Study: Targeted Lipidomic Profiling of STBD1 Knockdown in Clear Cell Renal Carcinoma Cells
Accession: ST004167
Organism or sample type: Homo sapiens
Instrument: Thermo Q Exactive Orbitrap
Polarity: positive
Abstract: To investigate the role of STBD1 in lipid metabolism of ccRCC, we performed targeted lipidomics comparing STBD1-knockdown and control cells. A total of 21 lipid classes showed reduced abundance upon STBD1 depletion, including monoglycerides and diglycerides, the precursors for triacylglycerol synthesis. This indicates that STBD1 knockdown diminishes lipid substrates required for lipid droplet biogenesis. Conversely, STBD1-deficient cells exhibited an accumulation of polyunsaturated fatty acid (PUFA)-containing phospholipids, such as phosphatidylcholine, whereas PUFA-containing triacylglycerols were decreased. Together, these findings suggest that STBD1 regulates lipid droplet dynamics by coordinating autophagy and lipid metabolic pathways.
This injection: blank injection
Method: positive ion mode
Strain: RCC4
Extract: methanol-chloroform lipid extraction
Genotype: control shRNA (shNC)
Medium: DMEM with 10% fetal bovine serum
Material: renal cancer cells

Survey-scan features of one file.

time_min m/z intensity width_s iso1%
6.84 614.5028 6.1e4 7 46
6.84 856.5766 2.0e4 7 -
6.87 1112.5959 6.5e4 8 72
6.87 563.5495 4.8e4 8 40
6.87 566.4187 4.2e4 10 41
6.87 834.5947 2.4e4 7 -
6.90 469.3290 5.6e4 8 -
6.90 387.2894 2.8e4 18 -
6.90 776.5798 2.4e4 31 -
6.90 366.3733 2.2e4 7 -
6.90 804.6111 2.2e4 20 49
6.90 840.5752 2.1e4 16 -
6.93 778.5389 8.1e4 15 41
6.93 649.5200 4.3e4 10 47
6.93 594.4865 2.3e4 6 -
6.96 304.2999 3.0e4 11 -
6.98 497.5406 5.5e4 8 34
6.98 750.5652 5.1e4 8 -
6.98 1358.8184 4.9e4 8 89
6.98 549.4884 3.3e4 14 49
6.98 1380.7990 2.5e4 6 91
7.01 368.3524 2.5e5 6 27
7.01 429.0890 1.8e5 9 37
7.01 700.4891 1.4e5 11 54
7.01 640.5158 9.5e4 8 50
7.01 768.4771 5.0e4 11 -
7.01 449.1141 3.4e4 6 -
7.01 585.5934 3.0e4 6 -
7.01 467.1023 2.7e4 9 -
7.01 466.1416 2.5e4 9 -
7.01 239.2248 2.4e4 49 -
7.03 567.5828 2.4e5 8 32
7.03 791.5295 3.1e4 8 -
7.03 363.2893 2.0e4 29 -
7.03 808.5145 1.9e4 6 -
7.06 464.4466 4.2e5 6 43
7.06 723.5415 1.5e5 10 50
7.06 482.4571 1.5e5 6 41
7.06 1155.7372 4.4e4 6 65
7.06 520.4134 4.2e4 6 -
